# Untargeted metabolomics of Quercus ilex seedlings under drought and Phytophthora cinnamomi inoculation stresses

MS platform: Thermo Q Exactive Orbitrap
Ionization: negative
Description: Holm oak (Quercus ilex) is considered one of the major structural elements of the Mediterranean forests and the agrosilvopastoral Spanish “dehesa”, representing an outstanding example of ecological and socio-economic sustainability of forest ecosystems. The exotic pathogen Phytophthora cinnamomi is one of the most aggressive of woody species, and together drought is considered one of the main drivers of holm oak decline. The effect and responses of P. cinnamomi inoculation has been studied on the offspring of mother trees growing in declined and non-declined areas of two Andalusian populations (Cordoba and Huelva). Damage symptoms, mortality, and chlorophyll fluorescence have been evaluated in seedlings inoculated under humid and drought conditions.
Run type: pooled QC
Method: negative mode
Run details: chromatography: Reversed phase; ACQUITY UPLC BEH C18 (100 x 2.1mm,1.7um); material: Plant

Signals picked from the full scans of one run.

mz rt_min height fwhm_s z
173.0089 3.66 7.3e5 5 -
577.1739 3.66 7.2e5 12 1
271.0700 3.66 6.3e5 4 -
617.0491 3.66 5.9e5 4 2
497.1303 3.66 5.3e5 9 1
247.1185 3.66 4.9e5 3 -
731.1609 3.66 4.9e5 4 1
181.0506 3.68 2.9e6 4 1
91.4604 3.68 5.5e5 5 -
329.0877 3.68 4.8e5 5 -
691.1281 3.69 3.4e6 8 1
645.1224 3.69 3.0e6 12 -
613.1117 3.69 2.6e6 6 1
695.0709 3.69 1.2e6 12 -
892.1408 3.69 8.3e5 7 2
255.0508 3.69 7.1e5 5 -
753.1302 3.69 5.8e5 6 1
621.1253 3.69 5.7e5 10 1
144.2861 3.69 5.5e5 11 -
640.1294 3.69 4.6e5 6 -
576.1265 3.71 4.2e6 7 2
707.1610 3.71 1.1e6 6 1
355.0669 3.71 8.8e5 5 -
933.0640 3.72 3.6e6 4 2
451.1245 3.72 2.3e6 6 1
739.1879 3.72 1.1e6 8 1
528.0359 3.72 1.0e6 3 2
158.0821 3.72 9.2e5 3 -
417.1038 3.72 9.1e5 5 1
725.2081 3.72 7.4e5 5 1
299.0771 3.72 6.0e5 4 -
627.1346 3.72 4.4e5 4 -
664.0706 3.73 2.9e6 3 2
751.1516 3.73 2.7e6 5 1
963.1756 3.73 1.4e6 4 1
319.0855 3.73 1.1e6 4 -
512.0596 3.73 7.8e5 4 2
96.1364 3.73 6.5e5 6 -
96.1345 3.73 6.0e5 6 -
887.1807 3.73 4.8e5 3 1
